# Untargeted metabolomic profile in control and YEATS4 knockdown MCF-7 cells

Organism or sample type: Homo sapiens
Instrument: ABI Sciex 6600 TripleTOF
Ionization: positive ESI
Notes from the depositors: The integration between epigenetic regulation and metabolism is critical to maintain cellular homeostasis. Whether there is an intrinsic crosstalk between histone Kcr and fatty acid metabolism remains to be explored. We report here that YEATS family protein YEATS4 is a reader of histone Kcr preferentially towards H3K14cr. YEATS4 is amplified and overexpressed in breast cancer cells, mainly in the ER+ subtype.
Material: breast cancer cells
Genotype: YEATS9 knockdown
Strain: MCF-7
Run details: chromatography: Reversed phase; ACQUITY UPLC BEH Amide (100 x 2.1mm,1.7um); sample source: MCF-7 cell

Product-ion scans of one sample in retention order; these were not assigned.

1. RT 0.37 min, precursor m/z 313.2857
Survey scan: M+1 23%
strong (>30%): 91.056 136.066 154.182
medium (5-30%): 61.891 85.098 104.108 111.123 149.027 156.013 160.197 171.121 209.120 225.085 226.045

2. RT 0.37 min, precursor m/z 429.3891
strong (>30%): 46.912 49.991 51.966 59.091 70.878 91.056 151.055 155.031 184.017 213.028 228.057 236.053 265.088 341.030

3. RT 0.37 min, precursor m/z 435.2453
strong (>30%): 81.071 95.059 138.844 149.007 163.852 193.860 211.057 218.087 219.268 233.098 234.221 262.108 279.814 323.123

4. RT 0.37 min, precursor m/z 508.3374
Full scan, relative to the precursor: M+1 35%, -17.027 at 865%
strong (>30%): 323.115 379.191 435.240 491.320
medium (5-30%): 45.037 58.927 71.920 78.030 90.887 108.944 114.057 146.178 173.883 186.022

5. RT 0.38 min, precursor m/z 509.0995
strong (>30%): 99.080 109.105 132.048 212.208 215.055 224.948 227.111 289.985 310.202 340.203 342.348 411.279 435.251 436.252

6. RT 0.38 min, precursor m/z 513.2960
strong (>30%): 83.966 87.095 111.097 130.024 137.039 174.124 190.996 208.162 229.043 239.005 263.094 270.000 277.955 289.027

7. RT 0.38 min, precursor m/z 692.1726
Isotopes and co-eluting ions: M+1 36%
strong (>30%): 692.178
weak (<5%): 71.932 108.928 143.016 170.132 219.099 220.821 227.105 260.803 265.951 278.021 324.691 369.352 619.358

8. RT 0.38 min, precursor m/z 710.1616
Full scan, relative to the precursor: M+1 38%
strong (>30%): 462.269 692.163
medium (5-30%): 131.985 145.835 153.127 162.144 173.100 180.020 180.988 202.136 216.038 262.902 263.187 272.736

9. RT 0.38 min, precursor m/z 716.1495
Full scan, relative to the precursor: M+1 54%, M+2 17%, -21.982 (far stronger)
strong (>30%): 124.904 142.940 145.818 155.035 194.103 198.832 205.974 216.114 225.125 273.022 275.876 481.060 672.167 710.197

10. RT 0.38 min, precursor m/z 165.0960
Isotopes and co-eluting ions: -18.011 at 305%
strong (>30%): 55.047 57.987 68.979 70.937 91.046 93.066 94.039 95.031 119.071 120.038 122.079 130.024 147.085 160.106

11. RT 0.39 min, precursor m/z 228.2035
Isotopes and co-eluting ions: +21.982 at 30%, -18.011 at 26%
strong (>30%): 66.021 67.062 70.074 81.073 91.056 95.059 109.104 123.049 130.093 152.073 171.138 179.920 189.960 218.983

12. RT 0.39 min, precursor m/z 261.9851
strong (>30%): 58.978 61.078 69.069 78.034 84.001 85.067 95.093 108.046 121.944 162.074 174.025 189.013 208.753 234.083
